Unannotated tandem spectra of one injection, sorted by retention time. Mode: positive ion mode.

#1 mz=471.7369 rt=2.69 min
VERY STRONG	86.097, 132.099, 453.339, 454.343
STRONG	155.837, 212.035, 225.099, 227.177, 239.095, 245.180, 278.140, 279.176, 296.166, 297.128, 297.173, 301.071, 316.130, 333.089, 349.091, 355.948, 358.957, 371.018, 374.988, 397.683, 398.184, 401.305, 404.983, 411.000, 435.178, 454.379, 457.283, 465.857
MEDIUM	295.047, 309.126, 368.096, 395.055

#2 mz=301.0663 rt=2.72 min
VERY STRONG	239.064, 283.055, 301.068
STRONG	255.109, 284.057, 299.155
MEDIUM	77.969, 123.081, 160.989, 162.053, 165.171, 211.070, 213.099, 227.126, 235.040, 239.093, 240.069, 241.093, 251.002, 254.116, 256.070, 256.098, 258.096, 259.059, 261.038, 265.067, 266.187, 267.128, 268.144, 270.116, 277.051, 277.111, 283.115, 285.070, 293.160, 299.209

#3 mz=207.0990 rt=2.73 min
VERY STRONG	207.098
MEDIUM	114.916, 165.115, 189.971, 197.009

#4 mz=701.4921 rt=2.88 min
VERY STRONG	644.009, 701.491
MEDIUM	208.179, 213.895, 431.279, 494.886, 505.916, 527.105, 639.551, 640.258, 643.917, 645.009, 652.103, 664.227
WEAK	135.005, 293.107, 314.103, 335.026, 341.001, 400.319, 458.830, 504.283, 521.006, 534.876, 585.859, 613.174, 618.126, 683.213

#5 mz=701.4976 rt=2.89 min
VERY STRONG	644.009, 701.499
MEDIUM	84.082, 220.132, 229.083, 264.054, 265.143, 310.924, 331.135, 351.106, 362.999, 364.895, 402.849, 405.072, 433.006, 438.909, 479.180, 495.229, 498.859, 526.865, 552.036, 560.831, 565.915, 574.360, 598.899, 605.814, 606.927, 619.911, 632.030, 641.663, 642.980, 645.004, 650.118, 658.514, 693.154, 699.400

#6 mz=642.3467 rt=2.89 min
VERY STRONG	412.282, 567.860
STRONG	161.131, 253.101, 259.169, 276.094, 297.006, 319.250, 321.136, 368.201, 370.236, 396.121, 401.009, 409.058, 414.871, 418.020, 420.875, 427.126, 430.298, 430.326, 447.152, 448.300, 448.787, 449.783, 460.841, 466.227, 505.063, 520.862, 525.075, 531.308, 567.287, 571.126, 598.337, 602.019, 617.069, 639.183

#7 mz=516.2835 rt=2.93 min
VERY STRONG	516.277
MEDIUM	173.114, 175.997, 177.052, 181.090, 196.134, 203.034, 220.089, 249.094, 262.042, 302.255, 309.251, 328.965, 337.809, 342.113, 342.192, 343.124, 381.185, 384.118, 398.809, 404.073, 409.120, 415.140, 431.029, 436.287, 462.258, 476.995, 477.291, 481.287, 481.871, 496.452, 499.953
WEAK	471.996

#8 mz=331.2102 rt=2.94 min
VERY STRONG	331.209
STRONG	329.114
MEDIUM	99.985, 138.990, 170.103, 182.066, 204.091, 209.154, 228.906, 230.989, 231.062, 233.000, 237.144, 239.112, 242.924, 255.148, 260.075, 271.155, 286.108, 293.138, 316.144
WEAK	281.098

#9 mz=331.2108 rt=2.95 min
VERY STRONG	331.208
STRONG	241.104, 329.111
MEDIUM	80.946, 83.021, 84.040, 95.043, 105.035, 117.069, 137.059, 151.096, 162.021, 175.113, 179.043, 181.086, 183.017, 208.998, 249.916, 253.187, 278.931, 283.103, 297.127, 301.141, 301.210, 307.033, 321.663, 328.113
WEAK	84.933, 106.025, 193.084, 226.081, 291.039, 302.145, 308.988

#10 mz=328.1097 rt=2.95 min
VERY STRONG	328.110
MEDIUM	268.045, 312.079, 313.088
WEAK	80.949, 102.089, 121.104, 123.041, 143.090, 150.092, 151.104, 160.988, 168.110, 174.861, 182.050, 193.064, 202.115, 211.154, 237.079, 245.146, 269.128, 271.151, 281.131, 295.112, 295.136, 296.142, 309.228, 314.088, 326.127

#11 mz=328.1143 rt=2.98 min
VERY STRONG	328.116
MEDIUM	118.060, 120.077, 138.088, 187.062, 206.829, 239.108, 256.108, 257.076, 267.098, 269.123, 280.118, 281.104, 295.129
WEAK	128.987, 154.085, 224.018, 265.085, 266.980, 267.163, 279.016, 283.127, 286.234, 292.047, 314.081

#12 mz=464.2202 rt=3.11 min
VERY STRONG	464.223
STRONG	297.124, 412.277
MEDIUM	146.096, 185.085, 189.158, 211.125, 238.132, 240.124, 257.131, 276.057, 285.035, 285.125, 286.137, 288.163, 289.161, 291.263, 298.133, 299.127, 304.008, 306.055, 337.008, 337.084, 337.248, 372.986, 394.267, 417.009, 458.094, 462.332
WEAK	238.103, 281.074, 301.178, 331.165, 354.993, 428.054, 430.216

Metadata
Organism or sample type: Homo sapiens
Instrument: maXis
Study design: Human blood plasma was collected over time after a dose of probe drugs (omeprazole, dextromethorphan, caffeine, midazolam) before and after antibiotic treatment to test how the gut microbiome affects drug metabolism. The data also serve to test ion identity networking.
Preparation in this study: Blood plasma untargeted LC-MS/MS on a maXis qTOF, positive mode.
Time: 240 min after dosing
Material: blood plasma
Treatment: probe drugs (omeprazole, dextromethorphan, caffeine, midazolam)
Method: LC-MS/MS positive mode maXis
Clinical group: after antibiotics
Dataset: INN - Drug Metabolism Blood
Tags: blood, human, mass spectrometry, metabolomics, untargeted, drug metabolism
